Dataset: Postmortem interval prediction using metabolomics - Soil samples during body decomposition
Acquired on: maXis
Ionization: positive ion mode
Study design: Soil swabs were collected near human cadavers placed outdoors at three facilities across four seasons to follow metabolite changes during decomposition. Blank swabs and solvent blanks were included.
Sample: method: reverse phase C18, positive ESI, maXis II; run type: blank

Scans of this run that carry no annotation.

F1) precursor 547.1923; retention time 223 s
[133.974,3%]
[233.080,14%]
[337.009,4%]
[337.105,100%]
[338.071,3%]
[338.111,22%]
[339.101,3%]

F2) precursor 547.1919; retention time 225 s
[233.081,13%]
[234.064,2%]
[337.104,100%]
[338.048,3%]
[338.106,26%]
[339.104,2%]

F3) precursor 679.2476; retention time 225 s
[337.006,2%]
[337.031,4%]
[337.103,48%]
[338.112,13%]
[365.134,100%]
[366.135,24%]
[367.137,3%]

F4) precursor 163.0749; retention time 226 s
[105.035,28%]
[113.961,8%]
[163.079,100%]

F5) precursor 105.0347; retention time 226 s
[105.033,100%]
[105.055,15%]
[105.072,31%]
[105.124,9%]

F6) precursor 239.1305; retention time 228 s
[95.077,14%]
[97.103,21%]
[105.035,65%]
[151.147,7%]
[163.052,42%]
[163.078,100%]
[172.995,8%]
[222.027,13%]
[233.076,24%]
[239.133,12%]

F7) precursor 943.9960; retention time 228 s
[107.090,15%]
[337.099,9%]
[376.958,10%]
[377.196,10%]
[381.099,5%]
[381.901,9%]
[390.995,11%]
[399.059,9%]
[433.990,15%]
[474.978,9%]
[530.051,9%]
[532.288,12%]
[564.142,12%]
[617.018,10%]
[631.086,11%]
[631.239,7%]
[631.357,14%]
[663.259,8%]
[696.971,6%]
[899.658,7%]
[940.978,9%]
[943.989,100%]

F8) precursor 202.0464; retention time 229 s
[111.078,13%]
[202.050,100%]

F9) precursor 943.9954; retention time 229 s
[173.096,12%]
[211.144,12%]
[232.100,12%]
[260.865,6%]
[271.333,4%]
[323.237,7%]
[338.095,10%]
[366.129,9%]
[431.251,7%]
[435.078,8%]
[445.164,11%]
[454.929,6%]
[520.085,11%]
[545.901,10%]
[549.236,6%]
[633.314,11%]
[646.902,14%]
[663.386,8%]
[691.040,9%]
[825.792,8%]
[940.942,9%]
[943.995,100%]

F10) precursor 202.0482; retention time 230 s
[87.035,14%]
[105.097,3%]
[155.982,24%]
[177.985,14%]
[179.002,21%]
[202.051,100%]

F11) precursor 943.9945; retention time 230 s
[210.868,5%]
[237.148,10%]
[264.988,10%]
[337.067,12%]
[388.256,14%]
[389.062,11%]
[411.064,7%]
[417.125,19%]
[433.927,8%]
[433.959,14%]
[470.459,19%]
[503.278,12%]
[505.900,8%]
[512.812,12%]
[518.328,7%]
[524.960,8%]
[547.973,7%]
[555.097,4%]
[790.009,12%]
[902.986,13%]
[944.003,100%]

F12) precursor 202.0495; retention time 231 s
[95.087,9%]
[105.028,13%]
[119.091,20%]
[127.004,11%]
[178.963,10%]
[179.006,8%]
[199.071,16%]
[202.048,100%]

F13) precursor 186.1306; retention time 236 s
[125.079,10%]
[127.089,4%]
[144.141,12%]
[145.106,22%]
[146.107,16%]
[163.115,100%]
[164.078,17%]
[167.151,26%]
[181.026,11%]
[181.126,13%]
[186.129,91%]

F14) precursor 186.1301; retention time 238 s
[83.089,19%]
[93.068,14%]
[99.060,15%]
[106.040,13%]
[127.089,12%]
[144.975,15%]
[145.110,14%]
[159.023,9%]
[163.117,100%]
[181.120,13%]

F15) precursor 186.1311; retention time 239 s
[127.094,24%]
[135.953,13%]
[145.055,21%]
[158.928,19%]
[163.113,44%]
[181.120,26%]
[186.131,100%]

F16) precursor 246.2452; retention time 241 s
[103.038,44%]
[124.091,100%]
[175.141,68%]
[217.077,87%]
[228.210,77%]

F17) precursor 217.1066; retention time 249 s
[105.036,100%]
[155.063,24%]
[179.008,17%]
[195.039,22%]
[198.014,9%]
[201.121,28%]
[215.025,24%]
[217.108,60%]

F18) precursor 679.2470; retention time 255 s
[337.107,56%]
[338.110,11%]
[365.135,100%]
[366.142,24%]
[367.124,3%]

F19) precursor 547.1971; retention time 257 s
[233.055,6%]
[233.078,18%]
[281.032,2%]
[336.989,2%]
[337.102,100%]
[338.108,31%]
[339.113,6%]
[356.209,2%]

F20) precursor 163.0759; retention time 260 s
[97.970,8%]
[105.019,8%]
[105.036,16%]
[126.106,12%]
[163.072,100%]

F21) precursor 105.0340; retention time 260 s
[104.987,18%]
[105.032,100%]

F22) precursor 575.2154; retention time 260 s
[153.934,4%]
[230.213,4%]
[233.067,6%]
[253.030,4%]
[261.074,5%]
[261.111,29%]
[262.121,9%]
[263.080,4%]
[263.110,5%]
[313.159,3%]
[337.017,4%]
[337.104,100%]
[338.101,21%]
[343.139,4%]
[349.244,3%]
[365.082,9%]
[365.136,85%]
[366.130,16%]
[367.135,6%]
[451.282,4%]
[539.158,5%]
[545.967,3%]

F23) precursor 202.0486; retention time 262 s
[97.100,9%]
[134.010,7%]
[154.958,7%]
[160.989,4%]
[172.086,5%]
[178.961,5%]
[191.062,8%]
[202.049,100%]

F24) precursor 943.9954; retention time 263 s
[233.080,12%]
[247.119,9%]
[261.084,11%]
[321.036,9%]
[322.978,8%]
[338.121,10%]
[365.123,9%]
[365.152,8%]
[382.230,12%]
[410.944,12%]
[416.866,8%]
[442.457,14%]
[447.068,8%]
[448.879,9%]
[454.955,10%]
[477.291,8%]
[587.362,9%]
[625.276,8%]
[677.992,9%]
[758.878,9%]
[805.383,9%]
[943.991,100%]

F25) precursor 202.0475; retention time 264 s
[99.046,13%]
[135.108,13%]
[147.963,10%]
[162.011,8%]
[179.110,12%]
[194.993,10%]
[202.049,100%]

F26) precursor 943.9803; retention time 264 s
[135.046,15%]
[221.122,11%]
[240.135,11%]
[326.364,33%]
[337.061,8%]
[337.087,12%]
[338.114,7%]
[342.908,9%]
[385.005,7%]
[398.992,12%]
[402.230,11%]
[443.228,9%]
[510.881,6%]
[525.136,7%]
[548.970,8%]
[579.186,10%]
[617.203,6%]
[633.323,6%]
[685.110,8%]
[730.954,11%]
[861.815,11%]
[943.978,100%]

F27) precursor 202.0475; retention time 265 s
[107.013,7%]
[128.064,8%]
[141.031,6%]
[141.083,5%]
[159.933,8%]
[179.020,10%]
[183.102,10%]
[187.100,6%]
[202.049,100%]

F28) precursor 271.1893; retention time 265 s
[93.074,11%]
[105.038,12%]
[195.095,8%]
[229.216,8%]
[233.073,10%]
[254.248,5%]
[271.189,100%]

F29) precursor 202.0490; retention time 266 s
[105.037,14%]
[131.114,11%]
[132.944,6%]
[177.954,6%]
[202.048,100%]

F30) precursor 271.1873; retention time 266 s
[140.961,7%]
[149.058,6%]
[161.140,10%]
[190.113,3%]
[199.150,12%]
[211.091,9%]
[211.190,9%]
[225.070,5%]
[237.225,7%]
[246.887,4%]
[271.188,100%]

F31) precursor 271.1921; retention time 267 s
[198.132,6%]
[213.075,7%]
[228.765,6%]
[251.195,8%]
[252.096,13%]
[252.209,6%]
[256.255,9%]
[266.909,6%]
[271.190,100%]

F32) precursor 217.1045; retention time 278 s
[105.036,100%]
[160.993,10%]
[176.110,30%]
[179.001,21%]
[183.095,11%]
[184.006,22%]
[185.097,18%]
[196.974,13%]
[197.017,24%]
[209.063,25%]
[215.015,47%]

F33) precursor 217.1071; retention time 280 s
[105.035,93%]
[139.031,15%]
[155.000,32%]
[160.993,37%]
[174.908,27%]
[178.976,16%]
[195.054,87%]
[197.009,35%]
[199.176,29%]
[203.083,29%]
[215.024,100%]

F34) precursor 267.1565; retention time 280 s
[113.063,100%]
[135.119,77%]
[199.009,66%]
[233.064,24%]
[233.226,31%]
[247.249,73%]
[263.063,96%]
[265.232,72%]

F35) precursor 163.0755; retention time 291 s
[105.036,50%]
[163.077,100%]

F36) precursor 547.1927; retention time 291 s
[233.081,20%]
[234.085,2%]
[313.223,2%]
[337.047,7%]
[337.105,100%]
[338.110,22%]
[339.112,6%]

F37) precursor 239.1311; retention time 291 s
[75.931,3%]
[117.097,28%]
[163.078,100%]
[179.149,6%]
[199.037,15%]
[221.157,9%]

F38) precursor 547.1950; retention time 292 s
[148.063,3%]
[175.019,2%]
[201.021,2%]
[233.076,14%]
[235.070,2%]
[264.296,2%]
[295.191,2%]
[337.002,3%]
[337.105,100%]
[338.050,5%]
[338.111,20%]
[339.124,3%]
[359.245,3%]
[366.136,2%]

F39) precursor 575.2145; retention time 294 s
[233.083,10%]
[241.054,3%]
[254.013,3%]
[261.055,3%]
[261.106,27%]
[262.113,8%]
[327.116,3%]
[335.188,2%]
[337.105,100%]
[338.108,19%]
[339.119,5%]
[365.061,4%]
[365.132,53%]
[365.768,4%]
[366.023,3%]
[366.061,3%]
[366.137,26%]
[367.115,4%]
[409.031,4%]
[499.146,3%]
[512.150,3%]
[541.125,2%]

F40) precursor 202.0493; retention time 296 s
[82.017,7%]
[116.971,5%]
[141.127,5%]
[159.962,4%]
[177.991,5%]
[179.012,1%]
[183.109,12%]
[185.977,5%]
[187.018,2%]
[188.092,12%]
[202.048,100%]

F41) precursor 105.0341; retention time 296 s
[90.016,13%]
[105.035,100%]

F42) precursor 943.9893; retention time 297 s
[147.112,100%]
[201.049,94%]
[203.021,82%]
[237.139,98%]
[358.229,82%]
[381.096,95%]
[390.896,84%]
[403.861,48%]
[407.789,55%]
[466.980,44%]
[474.860,56%]
[501.023,48%]
[503.247,97%]
[533.270,63%]
[583.642,82%]
[588.011,79%]
[633.020,44%]
[658.113,61%]
[686.902,52%]
[719.337,55%]
[763.241,58%]
[940.235,45%]

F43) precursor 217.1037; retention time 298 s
[105.033,100%]
[139.077,39%]
[174.950,19%]
[183.139,28%]
[197.017,15%]
[201.072,30%]
[215.013,7%]

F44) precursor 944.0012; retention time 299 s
[179.043,90%]
[184.061,78%]
[266.098,69%]
[278.768,63%]
[289.138,81%]
[337.097,100%]
[338.101,92%]
[375.161,66%]
[461.277,58%]
[478.868,63%]
[542.205,49%]
[547.043,80%]
[580.736,75%]
[592.981,64%]
[606.257,78%]
[635.298,47%]
[714.944,90%]
[762.878,76%]
[778.404,68%]
[818.982,68%]
[861.037,54%]
[923.914,46%]

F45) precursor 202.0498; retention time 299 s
[87.030,11%]
[113.087,5%]
[155.062,9%]
[160.966,8%]
[185.961,2%]
[202.050,100%]

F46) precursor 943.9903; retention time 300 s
[224.105,15%]
[251.187,9%]
[254.957,6%]
[280.268,8%]
[291.080,11%]
[320.974,10%]
[479.095,7%]
[527.012,7%]
[558.910,11%]
[580.972,9%]
[587.119,7%]
[610.265,6%]
[631.153,6%]
[631.288,9%]
[632.282,9%]
[643.430,9%]
[657.977,8%]
[663.312,5%]
[671.275,6%]
[715.057,8%]
[849.213,6%]
[943.995,100%]

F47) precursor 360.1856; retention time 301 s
[105.034,9%]
[163.032,18%]
[163.077,100%]
[164.082,37%]
[165.075,5%]
[181.939,7%]
[233.987,2%]
[248.021,2%]
[248.960,5%]
[263.114,5%]
[291.169,4%]
[301.150,4%]
[321.163,6%]
[321.214,3%]
[339.227,8%]
[341.125,4%]
[343.117,7%]
[347.974,2%]

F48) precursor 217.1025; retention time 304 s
[105.032,100%]
[106.034,10%]
[151.919,21%]
[159.029,18%]
[160.990,10%]
[161.968,12%]
[165.053,7%]
[193.005,41%]
[197.003,22%]
[202.011,13%]
[215.008,15%]

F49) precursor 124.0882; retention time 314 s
[123.049,33%]
[124.042,45%]
[124.087,100%]

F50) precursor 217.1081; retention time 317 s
[98.922,5%]
[105.032,100%]
[106.039,13%]
[107.044,4%]
[152.982,11%]
[176.102,17%]
[178.952,14%]
[179.000,11%]
[195.049,12%]
[197.012,8%]
[198.184,12%]
[214.016,3%]
[214.985,12%]
[215.025,17%]

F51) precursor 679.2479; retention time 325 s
[337.104,39%]
[338.110,5%]
[365.137,100%]
[366.138,20%]
[367.147,2%]

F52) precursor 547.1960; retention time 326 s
[233.075,14%]
[234.088,3%]
[337.105,100%]
[338.102,21%]
[339.117,4%]

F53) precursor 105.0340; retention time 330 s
[105.012,22%]
[105.035,100%]

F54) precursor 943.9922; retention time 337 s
[131.070,19%]
[253.103,11%]
[316.769,9%]
[327.986,3%]
[331.289,9%]
[333.290,7%]
[337.102,17%]
[338.100,9%]
[408.057,17%]
[439.105,18%]
[494.844,10%]
[512.145,11%]
[602.292,12%]
[629.217,4%]
[634.212,8%]
[670.027,9%]
[730.390,8%]
[818.347,4%]
[943.994,100%]

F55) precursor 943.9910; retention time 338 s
[261.075,10%]
[293.046,15%]
[357.157,6%]
[421.031,12%]
[472.108,8%]
[489.127,8%]
[517.156,4%]
[523.167,12%]
[573.186,11%]
[598.933,10%]
[604.575,4%]
[613.757,13%]
[627.081,6%]
[632.806,10%]
[664.289,5%]
[666.969,11%]
[724.987,10%]
[746.136,5%]
[787.484,5%]
[790.297,10%]
[904.003,9%]
[944.003,100%]

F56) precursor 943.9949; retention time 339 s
[153.093,14%]
[233.065,11%]
[319.197,10%]
[336.985,14%]
[479.330,15%]
[612.253,6%]
[629.097,9%]
[631.051,18%]
[797.199,8%]
[803.134,8%]
[860.040,6%]
[867.881,11%]
[881.155,11%]
[895.408,15%]
[932.653,4%]
[936.941,5%]
[941.499,15%]
[943.999,100%]

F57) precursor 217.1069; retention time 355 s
[105.032,39%]
[118.114,17%]
[217.106,100%]

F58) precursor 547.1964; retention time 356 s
[208.931,2%]
[233.075,28%]
[234.088,7%]
[261.116,2%]
[267.988,3%]
[279.120,2%]
[284.030,3%]
[337.104,100%]
[338.055,3%]
[338.111,17%]
[339.079,3%]
[339.105,3%]
[339.221,3%]

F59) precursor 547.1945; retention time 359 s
[133.975,2%]
[165.943,2%]
[233.081,20%]
[260.015,2%]
[311.190,2%]
[336.987,5%]
[337.106,100%]
[338.104,21%]
[339.115,6%]
[443.050,2%]

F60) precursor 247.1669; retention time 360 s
[124.085,100%]
[165.095,5%]
[215.015,13%]

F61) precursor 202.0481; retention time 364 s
[163.133,11%]
[202.050,100%]

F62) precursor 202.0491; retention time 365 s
[147.033,8%]
[161.067,12%]
[161.101,23%]
[169.103,18%]
[179.103,21%]
[184.069,3%]
[202.052,100%]

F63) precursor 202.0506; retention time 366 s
[106.049,11%]
[135.930,4%]
[162.093,13%]
[178.986,9%]
[182.036,10%]
[195.050,7%]
[202.048,100%]
